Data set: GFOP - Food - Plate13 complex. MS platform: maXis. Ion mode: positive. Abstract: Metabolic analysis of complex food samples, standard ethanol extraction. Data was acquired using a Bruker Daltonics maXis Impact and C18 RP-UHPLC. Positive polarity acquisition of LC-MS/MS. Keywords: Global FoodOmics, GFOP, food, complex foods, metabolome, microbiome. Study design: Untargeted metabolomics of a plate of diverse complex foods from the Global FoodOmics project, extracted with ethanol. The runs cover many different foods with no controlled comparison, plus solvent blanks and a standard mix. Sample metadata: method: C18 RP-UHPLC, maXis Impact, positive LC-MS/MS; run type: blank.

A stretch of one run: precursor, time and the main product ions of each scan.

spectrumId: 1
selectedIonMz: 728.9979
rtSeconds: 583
peaks:
  - [728.9974, 100]
  - [184.0770, 9]

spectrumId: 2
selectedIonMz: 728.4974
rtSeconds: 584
peaks:
  - [728.4958, 100]
  - [184.0688, 5]

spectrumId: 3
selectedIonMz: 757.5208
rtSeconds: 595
peaks:
  - [757.5201, 100]
  - [184.0735, 45]
  - [447.2902, 3]
  - [389.2531, 3]

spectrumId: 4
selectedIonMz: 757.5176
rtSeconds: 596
peaks:
  - [757.5197, 100]
  - [184.0741, 62]
  - [389.2481, 4]

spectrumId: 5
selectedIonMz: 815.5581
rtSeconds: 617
peaks:
  - [815.5589, 100]
  - [184.0743, 37]
  - [675.6291, 6]
  - [447.2838, 4]
  - [175.1352, 4]
  - [185.0754, 4]
  - [337.1111, 3]

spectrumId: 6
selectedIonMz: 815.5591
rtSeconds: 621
peaks:
  - [815.5591, 100]
  - [184.0736, 25]
  - [117.0932, 4]
  - [795.5402, 3]
  - [621.4254, 3]
  - [447.2953, 3]
  - [175.1282, 3]
  - [505.3297, 3]
  - [186.1254, 2]
  - [563.3751, 2]
  - [813.5605, 2]
  - [284.8142, 2]

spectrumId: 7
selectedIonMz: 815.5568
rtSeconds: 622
peaks:
  - [815.5606, 100]
  - [184.0750, 28]
  - [190.9012, 5]
  - [185.0787, 4]
  - [157.1053, 4]
  - [621.4306, 4]
  - [284.8143, 3]
  - [215.1456, 3]
  - [675.6252, 3]
  - [117.0904, 3]
  - [389.2514, 3]
  - [563.3727, 3]

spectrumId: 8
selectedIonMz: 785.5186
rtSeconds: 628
peaks:
  - [184.0737, 100]
  - [785.5098, 23]
  - [185.0802, 5]
  - [284.8151, 3]
  - [87.0462, 2]
  - [190.8999, 2]

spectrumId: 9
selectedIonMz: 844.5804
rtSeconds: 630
peaks:
  - [844.5790, 100]
  - [184.0668, 6]
  - [447.2956, 5]
  - [621.4241, 4]
  - [175.1325, 3]
  - [505.3265, 3]
  - [186.1286, 3]
  - [389.2546, 3]
  - [737.4949, 3]
  - [284.8153, 3]

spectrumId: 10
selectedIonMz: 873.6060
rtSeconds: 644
peaks:
  - [873.5996, 100]
  - [190.9018, 7]
  - [505.3315, 5]
  - [447.2936, 4]
  - [157.1262, 3]
  - [186.1258, 3]
  - [795.5447, 3]

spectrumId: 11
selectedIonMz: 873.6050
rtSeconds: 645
peaks:
  - [873.6006, 100]
  - [190.9030, 6]
  - [563.3757, 4]
  - [737.4968, 4]
  - [447.2936, 3]
  - [203.0521, 3]
  - [679.4606, 3]
  - [273.1861, 3]
  - [175.1367, 2]
  - [233.1707, 2]
  - [621.4193, 2]
  - [302.2126, 2]

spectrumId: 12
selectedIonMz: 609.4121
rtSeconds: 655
peaks:
  - [609.7460, 100]
  - [609.4111, 87]
  - [608.7332, 24]
  - [609.0679, 10]

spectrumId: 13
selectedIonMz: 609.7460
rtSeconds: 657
peaks:
  - [609.7469, 100]
  - [282.3204, 6]
  - [447.3002, 4]
  - [409.2636, 4]

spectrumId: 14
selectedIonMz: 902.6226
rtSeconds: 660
peaks:
  - [902.6213, 100]
  - [621.4172, 6]
  - [505.3313, 5]
  - [447.2920, 4]
  - [737.4957, 4]
  - [563.3749, 4]
  - [190.9031, 4]
  - [175.1373, 3]
  - [389.2489, 3]
  - [244.1681, 3]
  - [795.5385, 3]
  - [157.1042, 3]
  - [679.4504, 3]

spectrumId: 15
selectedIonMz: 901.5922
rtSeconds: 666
peaks:
  - [901.5950, 100]
  - [591.3635, 5]
  - [417.2432, 5]
  - [707.4539, 4]
  - [765.4962, 4]
  - [899.6407, 4]
  - [475.2771, 3]
  - [190.9024, 3]
  - [649.3984, 3]

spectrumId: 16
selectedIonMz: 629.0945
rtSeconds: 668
peaks:
  - [629.0936, 100]
  - [190.9017, 8]
  - [496.3275, 6]
  - [208.9155, 5]

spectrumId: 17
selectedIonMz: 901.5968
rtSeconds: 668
peaks:
  - [901.5970, 100]
  - [475.2869, 12]
  - [899.6221, 10]
  - [591.3734, 8]
  - [87.0454, 6]
  - [765.4723, 6]

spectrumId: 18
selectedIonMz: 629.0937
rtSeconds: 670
peaks:
  - [629.0944, 100]
  - [621.4246, 3]
  - [496.3367, 3]

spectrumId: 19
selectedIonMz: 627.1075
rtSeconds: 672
peaks:
  - [624.0327, 100]
  - [447.2918, 41]
  - [409.2672, 39]
  - [624.3800, 33]
  - [371.2366, 31]
  - [380.2511, 31]
  - [190.9053, 28]
  - [625.0455, 28]
  - [380.7550, 26]
  - [505.3397, 25]
  - [409.7684, 25]
  - [467.3064, 25]
  - [186.1237, 25]
  - [467.8160, 23]

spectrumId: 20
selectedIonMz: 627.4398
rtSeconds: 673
peaks:
  - [624.0290, 100]
  - [389.2555, 52]
  - [625.0421, 37]
  - [621.4186, 36]
  - [622.4196, 31]
  - [409.2631, 27]
  - [505.3263, 26]
  - [273.1877, 25]
  - [467.3105, 25]
  - [496.3261, 24]
  - [506.3396, 22]

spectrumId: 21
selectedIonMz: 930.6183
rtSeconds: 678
peaks:
  - [930.6174, 100]
  - [87.0455, 7]
  - [707.4567, 5]
  - [417.2424, 5]
  - [591.3826, 5]
  - [928.6396, 5]
  - [200.1212, 4]
  - [765.5027, 4]
  - [533.3307, 4]
  - [175.1369, 3]
  - [881.5706, 3]
  - [823.5316, 3]

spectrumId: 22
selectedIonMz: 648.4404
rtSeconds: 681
peaks:
  - [648.4427, 100]
  - [505.3307, 5]

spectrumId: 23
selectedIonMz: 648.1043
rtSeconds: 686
peaks:
  - [648.1053, 100]
  - [447.2960, 5]
  - [409.2655, 3]
  - [496.8326, 2]
  - [632.4250, 2]
  - [525.3481, 2]
  - [438.2863, 2]

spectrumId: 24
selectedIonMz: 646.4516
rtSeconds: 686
peaks:
  - [467.3033, 100]
  - [409.2606, 75]
  - [438.7896, 72]
  - [496.8280, 70]
  - [389.2538, 68]
  - [505.3398, 67]
  - [632.4210, 66]
  - [475.2908, 62]
  - [438.2910, 61]
  - [632.0853, 59]
  - [351.2252, 55]

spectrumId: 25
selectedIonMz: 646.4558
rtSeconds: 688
peaks:
  - [389.2574, 100]
  - [438.2883, 99]
  - [525.3465, 94]
  - [505.3345, 88]
  - [447.2859, 79]
  - [539.3533, 74]
  - [591.3757, 72]
  - [313.2002, 66]
  - [331.2090, 66]
  - [244.1623, 65]
  - [563.3762, 62]
  - [632.0891, 61]
  - [409.2692, 57]
  - [351.2260, 56]

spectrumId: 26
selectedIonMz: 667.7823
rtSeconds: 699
peaks:
  - [667.7861, 100]
  - [389.2516, 5]
  - [651.7770, 4]
  - [621.4200, 3]

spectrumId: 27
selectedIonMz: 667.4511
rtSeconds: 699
peaks:
  - [667.4484, 100]
  - [417.2508, 5]
  - [438.2889, 4]
  - [651.7676, 4]
  - [467.3079, 4]
  - [409.2590, 4]
  - [475.2849, 4]
  - [652.1047, 4]
  - [242.8469, 3]
  - [313.2036, 3]
  - [158.9623, 3]
  - [651.4304, 3]
  - [394.2511, 3]
  - [452.2867, 3]
  - [505.3372, 3]

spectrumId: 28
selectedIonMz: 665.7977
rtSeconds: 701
peaks:
  - [158.9637, 100]
  - [409.2637, 93]
  - [651.4305, 90]
  - [389.2463, 89]
  - [452.2774, 89]
  - [505.3300, 87]
  - [417.2404, 83]
  - [423.2622, 79]
  - [351.2333, 70]
  - [481.3134, 67]
  - [117.0896, 66]
  - [467.8106, 64]
  - [563.3649, 63]
  - [655.4164, 63]
  - [569.3588, 61]
  - [496.8446, 61]
  - [409.7715, 58]
  - [533.3298, 58]

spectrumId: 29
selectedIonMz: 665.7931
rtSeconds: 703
peaks:
  - [467.3067, 100]
  - [651.7696, 91]
  - [505.3341, 81]
  - [621.4135, 72]
  - [394.2383, 57]
  - [216.9257, 56]
  - [117.0909, 52]
  - [438.7885, 51]
  - [423.2648, 50]
  - [447.2940, 49]
  - [389.2511, 48]
  - [563.3747, 48]
  - [438.2854, 45]
  - [554.3678, 42]
  - [475.2902, 41]

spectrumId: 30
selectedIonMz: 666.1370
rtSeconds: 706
peaks:
  - [186.1198, 100]
  - [496.3306, 89]
  - [117.0889, 84]
  - [447.2906, 72]
  - [380.2412, 71]
  - [496.2673, 70]
  - [551.3304, 68]
  - [313.1945, 67]
  - [438.2911, 67]
  - [495.2636, 64]
  - [438.7887, 61]
  - [651.7567, 59]

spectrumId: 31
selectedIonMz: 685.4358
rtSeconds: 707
peaks:
  - [685.4353, 100]

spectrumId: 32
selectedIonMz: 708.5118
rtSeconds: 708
peaks:
  - [663.4531, 100]
  - [607.3895, 93]
  - [551.3297, 85]
  - [495.2660, 61]
  - [608.3922, 53]
  - [664.4590, 40]
  - [552.3295, 29]
  - [496.2758, 17]
  - [609.3966, 12]
  - [665.4584, 12]
  - [439.2063, 10]
  - [553.3379, 9]
  - [706.1259, 7]
  - [705.4680, 7]
  - [706.4737, 6]
  - [497.2719, 5]
  - [686.0963, 5]
  - [705.7916, 4]

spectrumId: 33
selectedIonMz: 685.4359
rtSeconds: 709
peaks:
  - [685.4359, 100]

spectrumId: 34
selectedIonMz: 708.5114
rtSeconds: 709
peaks:
  - [607.3928, 100]
  - [551.3287, 96]
  - [663.4557, 81]
  - [495.2672, 67]
  - [664.4557, 50]
  - [608.3943, 42]
  - [552.3327, 28]
  - [496.2693, 17]
  - [439.2047, 13]
  - [609.3900, 11]
  - [665.4574, 8]
  - [497.2727, 6]
  - [553.3353, 4]
  - [440.2103, 3]
  - [551.2620, 3]
  - [705.8099, 3]

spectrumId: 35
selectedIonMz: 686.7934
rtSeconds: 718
peaks:
  - [686.7961, 100]
  - [559.5167, 6]
  - [467.3114, 4]
  - [671.1185, 4]
  - [670.7772, 4]
  - [621.4171, 3]
  - [649.4163, 3]
  - [560.5251, 3]
  - [510.3296, 3]
  - [533.3221, 3]
  - [671.4515, 3]
  - [525.3390, 2]
  - [475.2889, 2]
  - [215.1423, 2]

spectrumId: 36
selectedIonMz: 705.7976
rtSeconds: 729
peaks:
  - [705.8016, 100]
  - [452.2887, 9]
  - [690.4642, 8]
  - [690.7871, 7]
  - [591.3687, 7]
  - [481.2998, 5]
  - [690.1295, 5]
  - [510.3224, 4]
  - [481.8184, 4]
  - [359.2074, 4]
  - [452.7938, 3]
  - [663.4429, 3]

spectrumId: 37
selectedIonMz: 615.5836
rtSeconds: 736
peaks:
  - [615.5812, 100]

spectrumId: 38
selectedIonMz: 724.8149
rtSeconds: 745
peaks:
  - [724.8120, 100]
  - [685.4396, 31]
  - [686.4413, 14]
  - [709.8026, 12]
  - [710.1519, 7]
  - [510.3227, 7]
  - [706.4791, 6]
  - [423.2648, 6]
  - [229.1479, 5]

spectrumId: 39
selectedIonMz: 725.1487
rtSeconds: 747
peaks:
  - [725.1472, 100]
  - [685.4373, 19]
  - [686.4413, 13]
  - [709.8157, 9]
  - [423.2639, 7]
  - [706.1342, 7]
  - [423.7630, 6]
  - [649.4042, 6]
  - [475.2834, 5]
  - [87.0443, 4]
  - [226.9552, 4]

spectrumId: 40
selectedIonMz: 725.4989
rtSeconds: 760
peaks:
  - [725.4951, 100]
  - [686.4289, 23]
  - [685.4290, 23]
  - [481.3090, 8]
  - [371.2497, 7]

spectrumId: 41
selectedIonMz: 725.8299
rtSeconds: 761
peaks:
  - [725.8331, 100]
  - [685.4349, 26]
  - [686.4449, 10]
  - [496.3357, 5]
  - [554.3704, 5]
  - [389.2547, 5]
  - [409.2678, 5]
  - [467.3112, 5]
